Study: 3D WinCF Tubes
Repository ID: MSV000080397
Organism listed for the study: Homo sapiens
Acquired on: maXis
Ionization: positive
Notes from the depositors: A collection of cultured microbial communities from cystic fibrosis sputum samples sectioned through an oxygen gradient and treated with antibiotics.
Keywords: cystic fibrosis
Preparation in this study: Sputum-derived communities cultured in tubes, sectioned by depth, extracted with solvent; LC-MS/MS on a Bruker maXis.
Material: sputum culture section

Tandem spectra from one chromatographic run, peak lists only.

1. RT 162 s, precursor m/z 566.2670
```text
85.084: 29
135.059: 24
136.062: 100
141.014: 20
145.059: 21
168.065: 21
173.044: 24
189.088: 29
204.088: 20
216.083: 37
233.086: 20
271.179: 19
278.124: 20
284.066: 24
309.040: 19
327.986: 19
330.175: 22
332.075: 75
338.671: 22
339.165: 26
348.138: 22
357.183: 19
368.146: 27
404.072: 20
429.210: 20
430.104: 50
534.177: 19
538.731: 24
```

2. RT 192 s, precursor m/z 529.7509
```text
106.062: 16
112.072: 16
127.047: 16
129.072: 18
137.044: 18
141.130: 20
163.072: 15
174.053: 16
189.087: 15
199.106: 21
208.121: 15
213.104: 18
215.153: 17
217.114: 42
223.066: 15
229.156: 15
231.102: 24
247.108: 100
248.082: 18
248.117: 19
269.118: 18
285.116: 16
317.129: 16
333.696: 15
353.066: 16
397.160: 15
403.673: 17
424.987: 17
```

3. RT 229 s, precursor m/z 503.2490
```text
86.093: 11
112.088: 12
113.988: 11
115.095: 11
121.098: 10
126.059: 10
136.074: 41
155.090: 10
159.109: 10
169.134: 12
171.078: 10
177.113: 12
183.148: 10
184.159: 12
202.116: 10
227.037: 12
227.105: 11
229.155: 100
229.190: 12
230.159: 27
243.286: 10
247.108: 15
253.122: 15
264.759: 10
267.174: 14
270.934: 10
336.997: 12
359.712: 12
```

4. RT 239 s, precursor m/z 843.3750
```text
118.085: 20
136.093: 18
217.114: 18
225.086: 15
228.096: 15
304.143: 15
352.185: 14
397.240: 15
403.209: 19
479.952: 15
545.246: 16
551.237: 16
578.797: 19
621.201: 15
642.628: 15
687.264: 19
716.294: 15
736.611: 15
743.652: 14
749.693: 14
751.228: 16
779.183: 17
804.027: 15
814.982: 19
819.500: 17
838.352: 21
839.613: 17
843.372: 100
```

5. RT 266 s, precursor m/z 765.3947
```text
132.097: 12
147.158: 11
159.086: 11
166.086: 12
188.069: 10
196.974: 12
226.154: 25
227.166: 15
229.160: 14
255.141: 13
256.123: 10
271.732: 10
282.186: 11
301.213: 11
302.150: 100
303.149: 52
312.186: 11
365.179: 14
407.656: 13
438.264: 10
450.740: 11
476.743: 11
531.231: 11
555.297: 17
586.965: 12
612.659: 11
659.993: 15
735.893: 10
```

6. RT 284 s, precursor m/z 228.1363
```text
46.922: 16
97.987: 12
118.063: 12
120.050: 22
127.051: 15
128.057: 10
130.064: 62
132.072: 20
147.064: 19
158.058: 5
159.065: 100
162.061: 19
170.099: 17
172.096: 15
181.063: 14
183.066: 27
186.090: 33
196.067: 23
197.080: 16
198.087: 36
199.092: 9
212.108: 16
219.095: 15
```

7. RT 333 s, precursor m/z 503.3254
```text
70.025: 11
102.095: 10
133.111: 11
139.071: 9
150.103: 12
161.194: 15
162.056: 10
173.094: 9
188.154: 10
191.039: 10
204.060: 11
205.095: 11
236.984: 11
241.124: 9
242.171: 13
244.167: 69
244.200: 21
245.174: 16
260.165: 100
260.231: 14
261.169: 23
270.987: 9
306.053: 10
309.999: 12
338.200: 10
343.978: 10
358.996: 10
397.998: 10
```

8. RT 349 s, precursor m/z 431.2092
```text
79.051: 13
93.066: 11
105.068: 24
106.067: 14
109.070: 12
124.938: 14
128.064: 12
129.069: 11
133.062: 100
133.095: 15
134.064: 10
135.070: 10
158.009: 12
162.053: 10
177.020: 14
223.983: 10
225.151: 13
232.970: 10
234.033: 10
238.899: 9
247.030: 10
254.887: 13
267.908: 11
273.133: 12
273.163: 11
328.259: 12
349.150: 12
415.260: 14
```

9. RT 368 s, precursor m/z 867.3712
```text
453.168: 100
454.170: 26
455.166: 12
```

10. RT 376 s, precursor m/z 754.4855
```text
99.093: 9
110.071: 6
184.073: 13
189.122: 6
221.125: 8
233.906: 6
273.245: 7
277.216: 7
343.123: 6
343.167: 7
343.285: 7
358.130: 7
408.817: 6
437.192: 100
438.031: 8
438.196: 35
438.268: 9
439.190: 8
453.086: 6
454.172: 7
476.275: 7
500.181: 7
527.316: 6
543.368: 9
575.096: 6
608.136: 7
693.464: 7
718.072: 7
```

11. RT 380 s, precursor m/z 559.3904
```text
105.055: 5
123.083: 7
130.062: 6
162.061: 8
176.072: 9
177.018: 6
198.036: 6
255.179: 8
264.171: 8
270.186: 31
271.107: 7
271.188: 11
272.200: 57
273.201: 13
282.009: 5
288.195: 100
289.198: 26
291.037: 7
303.183: 5
331.032: 5
333.205: 5
347.304: 5
350.929: 5
367.261: 6
428.790: 5
461.289: 5
512.333: 7
515.379: 6
```

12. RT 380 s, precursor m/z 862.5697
```text
69.002: 12
112.078: 8
127.141: 8
161.002: 9
176.064: 8
247.143: 16
260.096: 8
283.008: 8
288.194: 100
289.200: 33
290.194: 8
290.220: 9
388.912: 9
397.137: 8
441.144: 12
445.229: 8
453.169: 9
496.241: 9
502.941: 8
521.535: 9
571.141: 8
641.948: 8
646.484: 9
675.626: 8
678.381: 11
800.266: 8
809.091: 8
821.971: 8
```

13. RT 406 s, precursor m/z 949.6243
```text
104.109: 9
184.066: 7
242.063: 5
257.050: 8
291.230: 5
307.923: 6
403.181: 5
421.347: 5
431.796: 5
436.530: 5
439.988: 7
442.992: 8
459.238: 6
459.489: 8
460.258: 5
478.320: 8
492.246: 5
496.095: 6
496.336: 100
497.344: 30
498.353: 6
518.320: 25
519.327: 10
535.257: 5
597.326: 7
602.277: 6
626.195: 6
642.875: 5
```

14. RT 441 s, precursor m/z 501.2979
```text
145.995: 6
195.004: 7
341.304: 16
342.308: 3
346.964: 4
363.289: 4
377.348: 3
443.252: 12
459.218: 4
461.262: 100
462.269: 10
477.231: 5
```

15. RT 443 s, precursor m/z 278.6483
```text
95.088: 4
100.078: 4
105.067: 5
117.063: 5
118.077: 5
118.913: 4
121.030: 5
124.996: 5
129.069: 4
135.111: 4
136.928: 13
137.099: 5
145.101: 4
147.117: 4
149.022: 100
149.062: 4
150.026: 12
155.083: 4
161.133: 5
167.038: 4
172.948: 7
175.068: 6
179.979: 5
192.092: 5
231.111: 4
238.113: 5
255.290: 4
276.280: 5
```

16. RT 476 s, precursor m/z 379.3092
```text
97.102: 7
118.074: 5
123.090: 5
129.046: 6
149.067: 5
182.084: 20
184.073: 10
192.081: 4
195.090: 17
196.099: 9
197.089: 4
212.027: 4
213.154: 4
219.134: 7
228.976: 5
234.176: 4
251.156: 5
255.150: 6
264.264: 6
307.950: 5
322.226: 4
324.890: 4
332.302: 4
344.221: 4
349.058: 5
355.209: 6
369.233: 7
379.310: 100
```

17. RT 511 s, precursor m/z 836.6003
```text
118.095: 6
124.994: 6
133.111: 7
183.967: 8
184.072: 100
185.079: 15
186.078: 10
204.083: 13
220.129: 7
265.147: 7
265.273: 6
369.696: 7
549.273: 7
579.531: 12
652.601: 7
654.602: 7
691.538: 6
718.497: 6
776.588: 8
776.600: 18
776.738: 6
778.567: 7
782.550: 9
801.610: 8
817.529: 6
833.702: 7
834.570: 6
836.592: 18
```

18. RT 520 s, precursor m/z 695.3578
```text
94.963: 18
121.104: 15
138.125: 15
138.979: 13
184.074: 45
232.870: 15
267.264: 13
288.198: 13
316.047: 15
367.235: 17
369.404: 13
393.090: 31
409.242: 14
489.136: 18
525.175: 35
526.172: 32
550.499: 19
551.502: 39
552.506: 76
563.536: 15
581.240: 54
582.237: 33
637.303: 91
638.310: 33
638.541: 16
659.288: 100
660.286: 13
692.620: 14
```

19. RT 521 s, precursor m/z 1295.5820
```text
222.118: 5
366.126: 5
366.936: 5
489.910: 5
547.238: 6
581.244: 5
624.166: 4
637.300: 45
637.411: 5
637.556: 5
638.310: 20
638.510: 5
639.003: 5
639.313: 8
640.304: 9
654.330: 11
655.057: 5
655.324: 6
656.322: 5
658.404: 5
659.133: 5
659.284: 100
660.287: 37
660.578: 5
677.296: 6
702.305: 4
836.531: 5
1295.579: 8
```

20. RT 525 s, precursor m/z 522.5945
```text
83.082: 11
98.986: 12
102.073: 9
121.104: 10
133.982: 16
134.085: 12
167.043: 9
176.062: 10
183.156: 10
210.109: 11
246.150: 14
252.266: 11
264.190: 11
270.313: 13
273.206: 10
282.263: 12
292.214: 9
377.240: 10
377.298: 12
378.306: 9
389.331: 9
405.288: 9
407.322: 9
464.286: 10
505.306: 10
506.352: 11
513.368: 10
522.596: 100
```

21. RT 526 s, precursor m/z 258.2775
```text
78.967: 7
97.971: 11
102.047: 9
104.042: 8
106.061: 8
118.068: 9
130.061: 9
132.088: 8
146.060: 14
147.067: 74
158.052: 8
161.040: 8
161.103: 8
162.056: 7
165.070: 9
170.932: 7
172.077: 14
174.052: 11
175.062: 100
175.094: 11
176.065: 10
185.099: 10
187.059: 10
188.069: 25
189.077: 12
189.116: 9
190.083: 8
228.116: 8
```

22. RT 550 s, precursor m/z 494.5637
```text
124.093: 4
129.112: 5
139.059: 3
140.068: 4
147.109: 4
178.082: 4
219.133: 4
222.210: 4
230.129: 4
242.276: 7
244.223: 4
260.942: 4
270.312: 7
284.297: 4
307.099: 3
365.126: 4
371.268: 5
384.257: 4
389.990: 4
396.362: 4
401.020: 4
423.336: 4
433.350: 4
450.389: 5
456.366: 5
460.490: 5
492.547: 4
494.564: 100
```

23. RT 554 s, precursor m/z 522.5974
```text
100.991: 5
107.084: 6
114.094: 6
121.108: 4
132.097: 4
168.037: 5
171.073: 5
210.043: 5
229.142: 4
257.251: 4
258.272: 4
264.274: 4
268.264: 4
271.323: 6
275.201: 4
303.197: 4
308.341: 4
394.168: 4
395.487: 4
431.028: 4
473.027: 4
480.292: 4
497.903: 4
507.539: 4
509.879: 5
510.984: 4
518.317: 4
522.596: 100
```

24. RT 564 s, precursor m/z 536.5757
```text
107.051: 9
107.082: 10
140.071: 12
184.072: 9
249.078: 9
249.140: 9
252.300: 10
256.256: 10
257.193: 12
258.278: 8
265.276: 10
269.936: 9
282.209: 11
282.272: 18
284.291: 28
294.301: 8
299.305: 8
313.332: 8
340.223: 8
389.740: 8
397.360: 8
407.696: 8
492.544: 8
494.519: 8
503.601: 13
520.573: 10
525.205: 8
536.573: 100
```

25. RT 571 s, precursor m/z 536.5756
```text
95.093: 6
123.111: 6
136.114: 7
137.097: 6
149.137: 7
151.017: 5
178.013: 5
184.068: 5
184.881: 6
189.021: 5
191.194: 5
231.092: 6
241.104: 5
242.139: 5
247.251: 5
264.260: 5
269.808: 5
270.308: 5
282.279: 12
282.303: 8
284.289: 9
285.299: 5
327.305: 5
348.278: 6
410.324: 5
453.419: 6
495.531: 5
536.575: 100
```

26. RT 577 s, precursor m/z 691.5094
```text
83.084: 8
110.098: 11
137.097: 10
184.045: 10
184.070: 28
198.086: 9
235.202: 8
239.240: 13
253.103: 9
286.180: 8
292.296: 9
298.202: 9
310.176: 9
352.244: 9
383.334: 8
410.277: 8
483.356: 10
505.343: 23
549.494: 26
550.499: 11
551.497: 54
552.507: 19
552.554: 8
634.589: 8
635.536: 9
689.498: 23
689.591: 11
691.510: 100
```

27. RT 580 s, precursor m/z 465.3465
```text
105.069: 10
138.132: 15
149.156: 13
178.186: 12
182.091: 15
184.069: 12
184.984: 10
195.098: 12
211.093: 12
223.207: 10
266.278: 12
270.309: 13
308.327: 20
315.199: 13
324.288: 11
326.346: 12
354.338: 12
363.681: 10
369.344: 12
377.296: 100
377.354: 13
378.294: 39
379.300: 14
405.283: 55
406.288: 32
423.301: 20
424.292: 11
448.396: 13
```

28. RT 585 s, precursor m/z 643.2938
```text
101.067: 2
148.052: 2
157.124: 2
188.140: 2
217.158: 2
223.054: 3
249.122: 2
272.209: 2
279.123: 3
280.117: 3
282.123: 2
283.269: 2
309.120: 3
313.281: 3
333.213: 2
335.175: 2
336.377: 2
351.252: 2
375.180: 2
455.127: 3
495.312: 3
510.187: 5
511.193: 3
566.260: 3
567.242: 3
623.315: 4
625.544: 2
643.295: 100
```

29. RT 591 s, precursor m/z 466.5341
```text
127.074: 5
131.999: 4
132.102: 4
142.085: 7
153.042: 4
184.077: 6
188.064: 5
214.250: 5
252.070: 4
256.288: 5
266.289: 8
268.273: 6
270.325: 4
281.065: 4
318.757: 5
322.351: 5
323.176: 5
325.288: 4
326.304: 4
354.131: 4
360.357: 5
377.294: 4
378.308: 5
395.250: 5
425.345: 10
426.294: 4
464.426: 15
466.535: 100
```

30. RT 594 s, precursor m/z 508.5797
```text
95.087: 9
101.071: 9
105.069: 7
110.043: 9
111.116: 8
121.103: 7
132.108: 10
137.106: 11
189.133: 7
205.168: 7
214.212: 8
264.264: 8
282.308: 7
284.327: 7
311.322: 8
321.121: 9
363.802: 7
381.324: 8
419.305: 10
427.284: 8
432.068: 8
465.525: 8
491.354: 11
492.580: 8
504.797: 7
505.346: 7
506.426: 8
508.580: 100
```

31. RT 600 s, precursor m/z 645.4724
```text
95.081: 16
138.137: 14
139.108: 13
216.075: 18
230.117: 19
254.113: 14
264.264: 13
271.234: 19
286.321: 16
333.195: 36
335.215: 14
336.267: 14
338.279: 17
342.301: 14
353.256: 20
365.172: 14
372.272: 15
391.283: 15
403.312: 15
453.411: 16
517.429: 14
561.542: 19
583.353: 14
589.461: 14
642.541: 15
643.456: 18
643.600: 23
645.477: 100
```

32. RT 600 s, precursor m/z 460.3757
```text
107.086: 10
120.013: 10
139.078: 9
156.141: 8
184.082: 8
219.054: 8
235.062: 7
239.189: 8
256.085: 6
260.147: 7
262.177: 8
313.043: 11
329.752: 6
332.342: 6
336.191: 6
394.337: 7
404.135: 8
408.427: 7
418.331: 36
419.325: 18
419.400: 9
420.346: 9
442.293: 7
443.418: 7
457.361: 7
458.438: 7
458.496: 6
460.375: 100
```

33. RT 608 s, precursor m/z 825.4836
```text
54.057: 7
54.918: 7
85.096: 7
86.094: 9
104.105: 7
132.104: 9
133.088: 8
183.989: 6
184.073: 100
194.999: 7
288.193: 7
303.987: 14
305.980: 47
307.987: 6
365.306: 7
543.392: 7
551.489: 7
573.491: 7
594.420: 8
618.608: 7
687.636: 11
755.534: 11
764.491: 9
766.568: 8
781.570: 6
822.572: 7
822.674: 7
825.484: 15
```

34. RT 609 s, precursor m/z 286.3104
```text
71.919: 8
99.979: 8
107.074: 7
109.097: 8
118.156: 9
124.086: 7
130.065: 17
146.059: 35
147.065: 47
158.060: 8
160.071: 7
164.076: 7
166.125: 7
175.062: 100
176.068: 8
183.065: 7
186.055: 81
187.047: 7
187.064: 15
188.069: 48
189.079: 12
192.070: 7
202.091: 8
210.885: 7
215.095: 9
230.145: 8
245.097: 7
284.300: 7
```

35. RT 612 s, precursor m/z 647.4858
```text
127.110: 9
133.102: 10
135.119: 13
170.193: 12
177.158: 10
184.073: 10
215.929: 9
220.950: 9
230.139: 10
236.124: 10
247.165: 11
251.055: 11
264.271: 36
264.298: 11
265.256: 12
265.279: 10
277.226: 10
278.279: 12
280.313: 9
281.185: 11
313.279: 14
335.224: 18
394.345: 9
431.817: 10
462.336: 9
644.601: 18
645.474: 38
647.490: 100
```

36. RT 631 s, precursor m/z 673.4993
```text
80.945: 6
109.099: 6
110.056: 8
111.118: 6
230.268: 9
265.270: 6
301.178: 8
317.197: 8
335.213: 23
335.273: 8
375.198: 8
384.284: 7
387.353: 6
389.232: 12
391.287: 13
392.243: 7
394.206: 7
421.257: 7
447.345: 6
527.129: 6
536.485: 6
563.414: 6
586.545: 7
587.537: 6
631.643: 7
670.626: 7
671.474: 13
673.500: 100
```

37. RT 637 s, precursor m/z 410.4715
```text
99.077: 6
118.061: 7
144.138: 7
163.100: 7
177.018: 11
183.078: 9
184.070: 8
186.219: 12
198.899: 9
218.144: 10
220.233: 6
225.994: 9
242.289: 9
250.725: 8
252.270: 10
262.181: 11
262.217: 7
262.793: 6
268.710: 9
284.207: 9
336.144: 9
351.112: 10
351.142: 6
394.129: 7
396.231: 8
408.323: 6
408.357: 8
410.473: 100
```

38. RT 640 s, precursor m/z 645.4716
```text
109.097: 14
121.098: 12
162.046: 13
193.124: 14
195.096: 20
216.236: 14
260.157: 12
293.212: 14
297.136: 12
297.287: 14
313.263: 13
314.276: 11
337.277: 11
363.182: 12
369.349: 11
391.273: 16
392.201: 12
394.891: 14
457.391: 11
467.372: 11
485.320: 12
486.310: 14
547.277: 13
599.462: 12
642.709: 14
643.452: 16
643.525: 26
645.469: 100
```

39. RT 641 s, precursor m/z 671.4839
```text
83.084: 14
95.085: 12
111.089: 11
133.081: 15
155.107: 13
195.076: 12
217.199: 12
259.209: 13
281.293: 12
282.275: 16
299.306: 20
312.302: 13
333.198: 17
334.204: 11
336.224: 12
341.321: 11
342.342: 13
363.261: 11
375.224: 12
389.285: 14
390.232: 14
483.709: 11
505.244: 14
519.517: 12
575.496: 12
611.361: 13
669.737: 11
671.483: 100
```

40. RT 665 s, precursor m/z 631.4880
```text
182.079: 16
185.112: 13
190.020: 14
214.125: 10
216.099: 11
229.103: 12
264.261: 11
265.261: 12
270.254: 15
291.195: 13
337.169: 12
339.289: 12
341.299: 13
375.255: 12
376.261: 10
406.345: 12
469.351: 11
475.374: 13
547.393: 11
547.603: 12
552.302: 15
569.528: 14
570.458: 12
586.970: 10
615.463: 12
629.409: 13
629.478: 41
631.490: 100
```

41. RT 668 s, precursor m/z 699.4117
```text
86.100: 11
107.085: 9
163.077: 8
184.071: 100
218.122: 8
225.986: 12
231.062: 10
256.963: 8
282.279: 8
309.186: 11
325.284: 8
331.165: 9
338.275: 9
356.220: 8
364.317: 10
403.236: 9
419.312: 10
422.338: 9
447.323: 8
451.246: 8
489.127: 9
504.521: 11
631.482: 13
632.484: 9
649.548: 8
696.630: 11
697.483: 16
699.408: 38
```

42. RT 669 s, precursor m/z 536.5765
```text
83.069: 11
101.073: 8
163.072: 8
212.239: 7
240.269: 8
254.287: 15
255.018: 8
257.260: 8
281.292: 17
282.276: 43
282.311: 18
283.286: 9
284.293: 14
284.338: 9
294.292: 12
298.305: 8
299.304: 8
310.321: 8
334.352: 11
350.330: 7
388.259: 9
452.486: 7
493.564: 9
497.389: 9
498.862: 13
519.037: 7
534.566: 8
536.581: 100
```

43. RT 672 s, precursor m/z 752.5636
```text
87.040: 15
101.069: 14
117.091: 16
120.971: 15
145.132: 18
161.133: 15
167.105: 13
184.072: 35
203.168: 14
205.197: 15
258.144: 15
274.175: 14
276.164: 13
277.166: 13
291.193: 13
313.268: 14
337.282: 13
420.866: 12
439.425: 13
455.386: 14
615.516: 18
709.381: 100
710.383: 39
710.545: 13
711.382: 62
712.383: 25
713.389: 31
752.564: 56
```

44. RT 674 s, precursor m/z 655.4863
```text
119.088: 12
125.095: 14
132.982: 12
133.092: 15
159.112: 11
161.127: 11
177.123: 12
221.108: 13
231.203: 15
252.132: 13
261.176: 15
263.236: 12
304.002: 13
315.206: 12
320.215: 13
327.291: 13
336.276: 11
372.354: 12
382.332: 16
409.140: 11
567.315: 14
583.330: 11
588.522: 12
639.644: 12
645.555: 13
653.479: 15
653.521: 17
655.485: 100
```

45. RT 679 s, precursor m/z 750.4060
```text
153.123: 8
164.010: 17
184.078: 31
189.161: 9
199.106: 8
221.145: 8
260.174: 8
277.216: 8
286.221: 9
309.284: 10
351.250: 8
413.286: 9
480.510: 10
490.250: 8
575.420: 8
599.543: 8
605.551: 9
653.294: 8
692.469: 8
704.015: 9
709.377: 100
709.528: 9
710.386: 53
711.378: 71
711.490: 8
711.540: 9
712.380: 24
748.507: 9
```

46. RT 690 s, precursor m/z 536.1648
```text
149.044: 35
176.062: 18
191.156: 11
212.234: 11
221.085: 18
250.252: 22
260.160: 12
262.254: 47
264.270: 18
280.263: 14
281.049: 31
282.060: 29
282.274: 21
299.063: 100
300.065: 33
302.059: 24
344.973: 13
348.000: 11
359.030: 15
399.282: 11
415.041: 29
416.039: 23
417.035: 20
418.024: 13
503.116: 15
504.109: 12
518.500: 12
519.131: 19
```

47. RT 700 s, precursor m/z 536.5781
```text
51.035: 14
90.980: 14
93.070: 16
104.008: 17
106.121: 14
131.078: 15
148.032: 15
162.996: 22
176.067: 17
184.890: 20
254.281: 14
262.253: 13
263.255: 13
264.265: 20
281.293: 13
282.277: 47
282.325: 18
283.273: 22
283.316: 15
284.810: 17
299.312: 18
345.986: 13
359.024: 15
373.082: 15
492.547: 22
493.362: 15
534.565: 17
536.579: 100
```

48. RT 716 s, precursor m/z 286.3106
```text
90.901: 8
95.058: 9
120.082: 9
124.069: 10
146.059: 9
147.067: 25
148.066: 9
169.931: 9
172.075: 20
173.102: 11
175.062: 100
176.071: 18
179.119: 9
184.083: 8
186.053: 52
187.056: 14
188.072: 39
189.071: 8
200.103: 9
202.088: 15
210.109: 9
210.136: 12
212.065: 9
213.120: 9
226.096: 10
226.125: 9
270.192: 9
284.240: 9
```

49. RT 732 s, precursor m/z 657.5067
```text
121.065: 11
147.016: 12
147.115: 16
162.046: 10
163.115: 10
189.068: 12
195.004: 12
203.089: 13
210.130: 12
216.920: 11
219.093: 14
244.233: 14
267.216: 17
316.978: 12
317.196: 15
319.226: 10
341.294: 17
351.257: 10
369.184: 11
373.251: 29
393.197: 14
415.346: 11
436.082: 11
631.535: 12
639.623: 13
655.517: 11
655.609: 10
657.505: 100
```

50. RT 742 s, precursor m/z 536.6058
```text
60.974: 13
80.952: 15
145.101: 14
152.077: 12
155.082: 15
155.102: 11
162.051: 12
191.214: 16
200.041: 12
235.111: 13
242.939: 15
250.259: 17
254.280: 15
255.294: 12
264.271: 11
268.293: 15
281.296: 13
282.282: 27
283.280: 12
284.288: 30
357.168: 17
422.299: 12
474.520: 12
492.535: 13
493.426: 13
493.547: 12
533.488: 14
536.606: 100
```

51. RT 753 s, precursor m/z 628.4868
```text
97.102: 9
101.067: 8
117.078: 7
119.102: 9
124.084: 13
135.118: 8
151.095: 9
152.126: 8
176.994: 8
208.128: 9
226.947: 8
297.015: 10
303.096: 8
313.272: 12
314.272: 10
332.248: 7
343.741: 7
357.013: 10
465.752: 7
467.367: 11
491.205: 7
559.810: 8
560.499: 100
560.610: 11
561.504: 47
562.508: 13
575.499: 12
610.490: 8
```

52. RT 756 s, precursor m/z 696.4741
```text
99.118: 7
101.067: 6
124.084: 6
154.155: 6
226.950: 6
235.162: 7
265.279: 7
277.222: 7
302.141: 6
311.282: 6
320.170: 8
344.341: 6
372.985: 7
433.403: 7
433.999: 7
495.566: 8
557.863: 7
560.364: 7
560.498: 100
560.637: 7
561.362: 6
561.502: 46
561.602: 9
562.507: 11
639.493: 14
652.576: 6
653.552: 6
694.626: 45
```

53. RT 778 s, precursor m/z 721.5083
```text
95.086: 5
97.112: 5
144.076: 4
164.005: 4
184.075: 10
242.837: 4
247.236: 4
313.875: 4
413.311: 5
495.272: 4
496.272: 5
542.491: 5
551.337: 11
552.325: 5
576.524: 5
577.519: 9
578.522: 6
584.527: 4
605.553: 6
607.397: 13
608.405: 7
609.201: 5
663.459: 8
665.526: 4
666.483: 6
670.917: 4
685.435: 100
686.433: 5
```

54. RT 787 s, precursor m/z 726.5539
```text
90.974: 3
120.966: 6
133.083: 4
141.063: 4
146.977: 8
264.273: 4
316.244: 5
337.272: 3
344.781: 4
361.280: 5
364.267: 4
451.322: 4
536.466: 3
542.485: 11
543.487: 10
588.484: 4
605.543: 6
605.576: 4
612.136: 4
666.484: 10
667.481: 7
685.337: 4
685.436: 100
686.327: 3
686.436: 37
687.442: 16
723.665: 4
726.545: 5
```
